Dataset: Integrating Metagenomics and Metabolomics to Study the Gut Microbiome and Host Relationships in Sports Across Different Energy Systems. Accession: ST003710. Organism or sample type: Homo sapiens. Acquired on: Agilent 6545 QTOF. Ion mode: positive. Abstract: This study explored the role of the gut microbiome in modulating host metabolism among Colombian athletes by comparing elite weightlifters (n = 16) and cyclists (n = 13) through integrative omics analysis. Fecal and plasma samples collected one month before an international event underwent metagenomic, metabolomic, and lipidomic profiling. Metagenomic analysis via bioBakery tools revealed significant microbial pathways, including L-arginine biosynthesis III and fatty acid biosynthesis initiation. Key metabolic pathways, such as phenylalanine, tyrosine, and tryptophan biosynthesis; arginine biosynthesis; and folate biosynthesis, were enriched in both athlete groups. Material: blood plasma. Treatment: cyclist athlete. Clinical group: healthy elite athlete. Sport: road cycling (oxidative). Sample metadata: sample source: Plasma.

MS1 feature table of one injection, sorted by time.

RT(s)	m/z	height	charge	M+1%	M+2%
158	70.942	2.3e3	-	-	-
159	261.144	3.4e3	-	-	-
159	132.102	2.2e3	-	-	-
160	959.964	1.6e3	1	30	-
160	102.947	1.6e3	-	-	-
162	102.091	2.6e3	-	-	-
162	302.196	1.8e3	-	-	-
162	132.045	1.4e3	-	-	-
164	87.924	1.7e3	-	-	-
165	162.055	1.4e3	-	-	-
166	113.964	2.6e3	-	-	-
166	275.050	1.3e3	-	-	-
168	123.117	1.8e3	-	-	-
169	185.081	1.7e3	-	-	-
170	244.154	3.0e3	-	-	-
171	316.212	1.4e3	-	-	-
174	134.060	4.4e3	-	-	-
174	132.044	3.2e3	-	-	-
174	133.052	1.7e3	-	-	-
174	77.941	1.6e3	-	-	-
176	143.073	4.8e3	-	-	-
176	156.974	1.5e3	-	-	-
176	117.070	1.3e3	-	-	-
177	247.145	6.9e3	1	24	-
177	170.060	4.7e3	-	-	-
177	142.065	3.5e3	-	-	-
177	115.054	3.1e3	-	-	-
177	117.057	2.5e3	-	-	-
177	106.942	2.4e3	-	-	-
177	112.099	1.6e3	-	-	-
177	136.062	1.5e3	-	-	-
178	132.079	1.3e3	-	-	-
181	105.935	4.8e3	-	-	-
181	75.945	3.5e3	-	-	-
181	120.081	2.3e3	-	-	-
181	87.924	2.1e3	-	-	-
181	197.128	1.9e3	-	-	-
181	247.092	1.6e3	-	-	-
182	295.129	1.5e3	-	-	-
182	166.087	1.5e3	-	-	-
183	100.957	1.3e3	-	-	-
186	246.170	7.3e3	-	-	-
186	158.986	1.7e3	-	-	-
186	97.953	1.4e3	-	-	-
188	384.774	1.8e3	-	-	-
188	173.039	1.4e3	-	-	-
190	72.946	2.5e3	-	-	-
193	123.117	2.3e3	-	-	-
193	105.045	2.0e3	-	-	-
193	293.192	1.5e3	2	60	-
194	77.039	8.2e3	1	9	-
194	102.091	3.3e3	-	-	-
194	95.050	1.8e3	-	-	-
194	193.138	1.3e3	-	-	-
195	302.197	1.4e3	-	-	-
196	160.074	1.3e3	-	-	-
197	202.108	3.3e3	-	-	-
197	316.212	2.5e3	-	-	-
197	99.958	1.6e3	-	-	-
199	303.074	1.8e3	-	-	-
200	130.050	7.8e3	-	-	-
200	287.101	4.6e3	-	-	-
200	136.076	1.3e3	-	-	-
208	174.185	2.0e3	-	-	-
209	97.953	1.7e3	-	-	-
210	102.947	1.5e3	-	-	-
211	102.013	1.3e3	-	-	-
213	194.118	4.9e3	-	-	-
213	128.950	1.4e3	-	-	-
216	599.391	1.9e3	1	27	-
217	85.945	2.4e3	-	-	-
217	340.260	1.4e3	-	-	-
217	75.974	1.3e3	-	-	-
218	97.008	2.1e3	-	-	-
218	353.266	1.4e3	-	-	-
218	117.935	1.4e3	-	-	-
219	371.227	1.8e3	1	33	-
220	388.254	1.5e3	-	-	-
221	202.107	1.4e3	-	-	-
221	685.390	1.4e3	1	58	-
223	160.074	1.3e3	-	-	-
225	130.065	1.4e3	-	-	-
225	88.952	1.3e3	-	-	-
226	222.113	1.8e3	-	-	-
227	112.099	1.6e3	-	-	-
228	599.390	4.1e3	1	37	-
228	102.091	2.0e3	-	-	-
228	202.107	1.3e3	-	-	-
230	123.117	1.5e3	-	-	-
235	432.281	3.9e3	1	20	-
235	415.255	2.1e3	-	-	-
235	173.107	1.5e3	-	-	-
236	212.118	2.7e3	-	-	-
244	319.165	4.7e3	-	-	-
247	71.940	2.7e3	-	-	-
247	459.279	1.8e3	-	-	-
248	476.307	5.7e3	-	-	-
250	67.998	1.5e3	-	-	-
251	106.992	2.8e3	-	-	-
252	699.407	6.1e3	1	46	11
252	350.207	2.0e3	2	54	-
252	202.107	1.7e3	-	-	-
254	453.344	7.6e3	1	31	9
254	103.054	1.4e3	-	-	-
254	130.065	1.3e3	-	-	-
254	165.055	1.3e3	-	-	-
257	267.979	1.6e3	-	-	-
259	520.333	5.9e3	-	-	-
266	77.039	1.6e3	-	-	-
267	260.186	4.7e3	-	-	-
267	120.081	2.2e3	-	-	-
270	453.344	9.0e3	1	29	-
270	564.360	7.5e3	1	18	-
271	545.162	8.7e3	-	-	-
271	105.070	1.4e3	-	-	-
272	133.065	8.2e3	1	11	-
272	209.081	6.9e3	-	-	-
272	235.096	1.5e3	-	-	-
273	460.275	2.1e3	-	-	-
273	77.941	1.9e3	-	-	-
273	87.924	1.8e3	-	-	-
277	160.075	2.1e3	-	-	-
277	118.065	2.0e3	-	-	-
277	132.080	1.9e3	-	-	-
277	102.091	1.5e3	-	-	-
278	188.071	1.7e3	-	-	-
278	146.060	1.4e3	-	-	-
280	608.385	4.1e3	-	-	-
281	566.428	6.6e3	1	32	-
281	120.081	1.4e3	-	-	-
283	304.212	7.3e3	1	18	-
283	193.086	3.4e3	-	-	-
283	239.091	3.2e3	-	-	-
283	179.071	3.0e3	-	-	-
283	97.952	1.5e3	-	-	-
283	105.070	1.3e3	-	-	-
286	504.302	3.4e3	-	-	-
287	430.245	1.5e3	-	-	-
288	652.412	2.7e3	-	-	-
288	149.045	1.8e3	-	-	-
289	151.024	1.7e3	-	-	-
289	122.054	1.3e3	-	-	-
292	117.935	1.4e3	-	-	-
294	67.999	1.4e3	-	-	-
297	548.328	4.1e3	-	-	-
298	70.942	2.2e3	-	-	-
300	77.039	1.6e3	-	-	-
300	128.951	1.3e3	-	-	-
301	679.513	4.0e3	1	40	-
301	85.945	1.8e3	-	-	-
305	58.998	1.3e3	-	-	-
307	592.353	3.6e3	1	35	-
308	444.244	1.6e3	-	-	-
311	75.973	1.7e3	-	-	-
316	636.381	4.6e3	1	32	-
316	102.091	1.4e3	-	-	-
317	103.054	2.2e3	-	-	-
321	488.270	3.1e3	-	-	-
322	99.958	1.5e3	-	-	-
323	601.265	5.8e3	1	45	-
323	77.941	1.5e3	-	-	-
324	680.406	3.5e3	1	25	-
332	299.139	5.7e3	-	-	-
332	300.146	5.1e3	-	-	-
332	532.296	4.3e3	1	21	-
332	293.139	3.2e3	-	-	-
332	584.263	2.9e3	-	-	-
335	286.201	5.3e3	-	-	-
338	77.039	1.6e3	-	-	-
338	222.113	1.4e3	-	-	-
341	576.323	4.6e3	1	30	-
341	135.044	4.5e3	-	-	-
341	85.945	1.9e3	-	-	-
346	72.946	2.4e3	-	-	-
347	97.008	2.0e3	-	-	-
349	620.349	5.5e3	-	-	-
352	293.098	1.7e3	-	-	-
353	286.201	3.7e3	-	-	-
355	118.943	1.3e3	-	-	-
357	664.375	5.1e3	1	25	-
357	310.202	4.5e3	-	-	-
358	221.191	1.3e3	-	-	-
359	84.937	1.3e3	-	-	-
360	464.192	2.6e3	-	-	-
360	116.973	1.3e3	-	-	-
361	300.217	2.1e3	-	-	-
363	299.138	2.2e3	-	-	-
364	708.402	2.3e3	-	-	-
369	85.945	1.7e3	-	-	-
371	103.055	1.6e3	-	-	-
373	273.222	3.0e3	-	-	-
373	299.140	1.5e3	-	-	-
375	100.957	1.9e3	-	-	-
375	464.219	1.8e3	-	-	-
381	255.211	3.4e3	-	-	-
382	361.201	8.0e3	-	-	-
384	310.202	3.7e3	-	-	-
384	106.943	2.4e3	-	-	-
387	332.244	5.2e3	-	-	-
387	97.953	1.3e3	-	-	-
